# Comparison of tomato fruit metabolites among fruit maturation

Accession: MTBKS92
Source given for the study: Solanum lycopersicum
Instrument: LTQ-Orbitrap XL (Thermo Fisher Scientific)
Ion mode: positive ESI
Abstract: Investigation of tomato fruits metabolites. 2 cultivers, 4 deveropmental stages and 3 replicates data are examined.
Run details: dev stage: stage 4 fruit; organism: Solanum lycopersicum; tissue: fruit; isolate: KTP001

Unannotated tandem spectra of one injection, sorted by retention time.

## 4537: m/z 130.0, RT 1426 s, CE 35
83.8 : 31
129.9 : 100

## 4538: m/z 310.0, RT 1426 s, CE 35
113.9 : 4
201.9 : 4
203.9 : 9
208.9 : 4
244.0 : 14
245.9 : 35
247.0 : 5
267.8 : 40
281.9 : 100
292.0 : 7
309.9 : 100

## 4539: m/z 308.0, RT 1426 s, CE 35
174.9 : 4
201.9 : 16
208.0 : 3
208.9 : 5
243.9 : 46
245.0 : 8
265.9 : 33
279.9 : 96
281.0 : 3
290.0 : 11
290.9 : 3
307.9 : 100

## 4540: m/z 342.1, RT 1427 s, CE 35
147.0 : 3
204.0 : 3
205.0 : 10
222.0 : 100
324.4 : 12
325.0 : 63

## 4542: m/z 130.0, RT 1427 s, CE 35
83.8 : 29
129.9 : 100

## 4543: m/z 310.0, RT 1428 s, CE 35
113.9 : 4
201.9 : 4
204.0 : 8
209.0 : 4
244.0 : 16
245.9 : 37
246.9 : 7
267.9 : 43
281.9 : 100
292.1 : 9
309.9 : 100

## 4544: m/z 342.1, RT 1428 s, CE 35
147.0 : 4
204.0 : 4
204.9 : 11
221.9 : 100
324.9 : 71

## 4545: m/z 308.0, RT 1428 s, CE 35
201.9 : 17
208.0 : 3
209.1 : 4
243.9 : 46
245.0 : 7
265.8 : 38
279.9 : 92
289.6 : 4
290.2 : 5
307.9 : 100

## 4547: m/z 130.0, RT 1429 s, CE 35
83.8 : 32
129.9 : 100

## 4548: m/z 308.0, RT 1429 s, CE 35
201.9 : 13
208.0 : 3
209.0 : 4
243.9 : 49
244.9 : 8
262.1 : 3
265.9 : 43
279.9 : 93
290.0 : 9
290.9 : 3
308.0 : 100

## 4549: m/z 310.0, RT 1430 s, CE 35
176.9 : 3
202.0 : 4
203.8 : 8
244.0 : 17
245.3 : 3
245.9 : 36
247.0 : 6
267.8 : 40
281.9 : 92
292.1 : 7
309.9 : 100

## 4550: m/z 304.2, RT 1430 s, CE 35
131.9 : 4
194.9 : 5
200.1 : 8
212.0 : 4
230.0 : 11
241.0 : 4
258.1 : 93
287.0 : 100

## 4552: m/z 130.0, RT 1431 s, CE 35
83.8 : 31
129.9 : 100

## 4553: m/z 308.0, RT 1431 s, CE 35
201.9 : 13
208.0 : 4
209.0 : 5
243.9 : 45
245.0 : 9
265.8 : 37
280.0 : 85
290.0 : 10
291.1 : 3
307.9 : 100

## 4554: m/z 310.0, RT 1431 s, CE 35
201.9 : 3
203.8 : 10
209.0 : 5
243.9 : 17
245.9 : 33
247.1 : 6
267.9 : 38
281.9 : 96
291.9 : 9
309.9 : 100

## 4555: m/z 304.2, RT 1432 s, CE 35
132.0 : 4
195.0 : 5
200.1 : 7
212.0 : 4
230.1 : 10
241.1 : 3
258.1 : 91
287.0 : 100

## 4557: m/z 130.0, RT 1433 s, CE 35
83.8 : 31
101.9 : 1
129.9 : 100

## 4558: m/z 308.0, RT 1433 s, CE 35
201.9 : 15
208.0 : 3
209.1 : 4
243.8 : 49
245.0 : 7
265.9 : 40
279.9 : 82
290.1 : 10
290.9 : 4
307.9 : 100

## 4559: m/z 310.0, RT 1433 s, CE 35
113.9 : 3
201.8 : 4
203.8 : 7
244.0 : 21
245.9 : 41
247.0 : 5
267.9 : 41
282.0 : 99
292.0 : 10
309.9 : 100

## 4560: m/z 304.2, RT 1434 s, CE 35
131.8 : 4
195.0 : 5
200.1 : 7
212.0 : 4
230.0 : 10
241.0 : 4
258.0 : 89
286.9 : 100

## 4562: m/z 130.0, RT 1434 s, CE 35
83.8 : 30
129.8 : 100

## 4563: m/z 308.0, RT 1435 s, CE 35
201.8 : 16
208.0 : 5
209.0 : 5
243.9 : 51
244.9 : 7
265.8 : 35
279.9 : 89
290.0 : 8
290.9 : 3
307.9 : 100

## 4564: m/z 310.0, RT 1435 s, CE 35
114.0 : 3
201.9 : 4
203.9 : 9
243.9 : 17
245.3 : 4
246.0 : 28
246.9 : 5
267.9 : 38
281.9 : 88
292.0 : 7
309.9 : 100

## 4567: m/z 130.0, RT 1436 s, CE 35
83.8 : 31
129.8 : 100

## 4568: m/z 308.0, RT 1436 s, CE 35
174.9 : 3
201.8 : 17
207.9 : 4
209.0 : 4
243.9 : 52
245.0 : 7
265.8 : 36
279.9 : 93
281.1 : 4
289.6 : 4
290.2 : 7
307.9 : 100

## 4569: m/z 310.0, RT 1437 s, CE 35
113.9 : 3
201.9 : 4
203.9 : 8
244.0 : 17
245.8 : 42
247.0 : 4
267.9 : 35
281.9 : 100
291.9 : 5
309.9 : 100

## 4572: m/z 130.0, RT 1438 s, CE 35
83.8 : 29
101.9 : 1
129.9 : 100

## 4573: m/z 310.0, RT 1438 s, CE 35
114.0 : 3
204.0 : 7
244.0 : 16
245.9 : 37
247.0 : 4
267.8 : 38
282.0 : 100
292.1 : 7
309.9 : 100

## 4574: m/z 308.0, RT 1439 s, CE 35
202.0 : 11
208.0 : 3
208.9 : 5
244.0 : 49
244.9 : 8
265.9 : 43
279.9 : 80
290.0 : 8
291.0 : 4
307.9 : 100

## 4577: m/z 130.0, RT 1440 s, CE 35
83.8 : 29
101.9 : 1
129.8 : 100

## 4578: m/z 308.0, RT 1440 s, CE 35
174.9 : 3
201.9 : 12
207.9 : 5
209.1 : 5
243.9 : 56
245.0 : 9
265.9 : 35
266.9 : 3
279.9 : 85
290.1 : 7
291.0 : 3
307.9 : 100

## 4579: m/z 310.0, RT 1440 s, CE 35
113.9 : 3
201.9 : 6
203.9 : 11
244.0 : 16
245.3 : 6
245.9 : 35
247.0 : 5
267.9 : 42
281.9 : 99
292.1 : 11
309.9 : 100

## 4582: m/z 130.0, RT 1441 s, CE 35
83.8 : 31
129.8 : 100

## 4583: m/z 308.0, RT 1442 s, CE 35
201.9 : 10
208.1 : 5
209.1 : 5
244.0 : 49
245.0 : 9
265.9 : 41
279.9 : 98
290.0 : 7
291.0 : 3
308.0 : 100

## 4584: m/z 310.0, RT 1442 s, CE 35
113.8 : 4
201.8 : 4
203.9 : 9
208.1 : 3
244.0 : 19
245.9 : 35
246.9 : 5
267.9 : 42
281.9 : 94
292.0 : 8
309.9 : 100

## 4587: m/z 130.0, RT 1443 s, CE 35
83.8 : 32
129.8 : 100

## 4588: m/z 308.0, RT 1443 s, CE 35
201.8 : 16
208.0 : 5
209.0 : 5
243.9 : 57
245.0 : 6
265.8 : 43
279.9 : 92
281.0 : 3
290.1 : 9
307.9 : 100

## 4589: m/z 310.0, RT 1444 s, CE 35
113.9 : 4
174.9 : 4
202.0 : 4
203.9 : 11
207.9 : 3
208.9 : 4
243.9 : 20
245.2 : 5
246.0 : 34
247.0 : 5
267.8 : 43
282.0 : 99
292.2 : 9
309.9 : 100

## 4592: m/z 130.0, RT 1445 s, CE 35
83.8 : 31
129.8 : 100

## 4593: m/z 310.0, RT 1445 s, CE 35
113.8 : 4
202.0 : 4
203.9 : 9
209.0 : 4
244.0 : 15
245.2 : 4
245.9 : 32
247.0 : 3
267.8 : 39
282.0 : 96
292.0 : 6
309.9 : 100

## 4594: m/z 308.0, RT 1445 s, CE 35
201.9 : 14
208.0 : 4
209.0 : 5
243.9 : 49
244.9 : 9
265.8 : 41
279.9 : 86
280.8 : 3
290.1 : 7
291.0 : 3
307.9 : 100

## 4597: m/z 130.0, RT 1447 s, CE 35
83.8 : 30
129.9 : 100

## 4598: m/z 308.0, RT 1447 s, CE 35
174.8 : 3
201.9 : 15
208.0 : 4
208.9 : 3
243.9 : 47
245.0 : 7
265.8 : 44
279.9 : 88
280.9 : 3
290.0 : 10
290.9 : 3
307.9 : 100

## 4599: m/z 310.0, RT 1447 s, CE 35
113.9 : 4
201.9 : 5
203.9 : 9
209.0 : 3
243.9 : 15
245.4 : 5
246.0 : 30
247.0 : 5
267.8 : 38
281.9 : 100
292.0 : 11
310.0 : 96

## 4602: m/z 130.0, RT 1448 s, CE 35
83.8 : 30
129.8 : 100

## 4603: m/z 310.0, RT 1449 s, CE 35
202.0 : 5
203.9 : 8
209.0 : 4
243.9 : 19
245.0 : 3
246.0 : 32
247.0 : 5
267.8 : 41
281.9 : 98
292.2 : 5
309.9 : 100

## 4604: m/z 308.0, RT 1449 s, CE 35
201.9 : 14
207.9 : 6
208.8 : 3
244.0 : 46
245.0 : 7
265.9 : 34
279.9 : 91
290.1 : 7
307.9 : 100

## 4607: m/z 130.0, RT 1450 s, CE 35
83.8 : 32
129.8 : 100

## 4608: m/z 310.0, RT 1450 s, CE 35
114.0 : 4
202.0 : 3
204.0 : 8
244.0 : 16
245.1 : 4
246.0 : 35
247.0 : 4
267.9 : 36
282.0 : 97
292.2 : 8
309.9 : 100

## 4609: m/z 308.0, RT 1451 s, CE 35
202.0 : 14
208.0 : 3
243.9 : 46
245.0 : 6
265.8 : 38
279.9 : 100
290.1 : 6
307.9 : 97

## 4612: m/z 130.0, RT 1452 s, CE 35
83.8 : 32
129.8 : 100

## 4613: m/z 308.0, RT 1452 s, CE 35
174.9 : 3
201.9 : 12
207.8 : 5
209.0 : 4
243.9 : 51
244.9 : 8
265.8 : 36
279.9 : 85
280.9 : 3
290.1 : 9
307.9 : 100

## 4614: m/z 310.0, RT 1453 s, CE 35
201.9 : 3
203.8 : 8
209.1 : 3
244.0 : 16
245.9 : 35
247.0 : 5
267.9 : 33
281.9 : 90
292.0 : 9
309.9 : 100

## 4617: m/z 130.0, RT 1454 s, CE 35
83.8 : 31
129.8 : 100

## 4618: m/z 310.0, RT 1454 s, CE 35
114.0 : 4
201.9 : 4
203.9 : 9
243.9 : 18
245.9 : 36
247.0 : 5
267.9 : 42
281.9 : 97
291.9 : 8
309.9 : 100

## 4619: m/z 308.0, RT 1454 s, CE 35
201.9 : 14
208.0 : 4
209.0 : 3
243.9 : 53
245.0 : 7
265.8 : 41
279.9 : 90
290.0 : 8
291.0 : 3
307.9 : 100

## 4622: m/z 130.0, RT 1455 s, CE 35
83.8 : 31
129.8 : 100

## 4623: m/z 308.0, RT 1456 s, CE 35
201.9 : 14
207.9 : 4
209.0 : 4
243.9 : 49
245.0 : 11
265.8 : 46
279.9 : 90
290.0 : 8
307.9 : 100

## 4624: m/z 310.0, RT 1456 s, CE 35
114.0 : 3
201.9 : 4
203.9 : 7
243.9 : 16
246.0 : 37
246.9 : 4
267.8 : 41
281.9 : 100
292.0 : 11
309.9 : 96

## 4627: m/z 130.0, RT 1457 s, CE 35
83.8 : 30
129.9 : 100
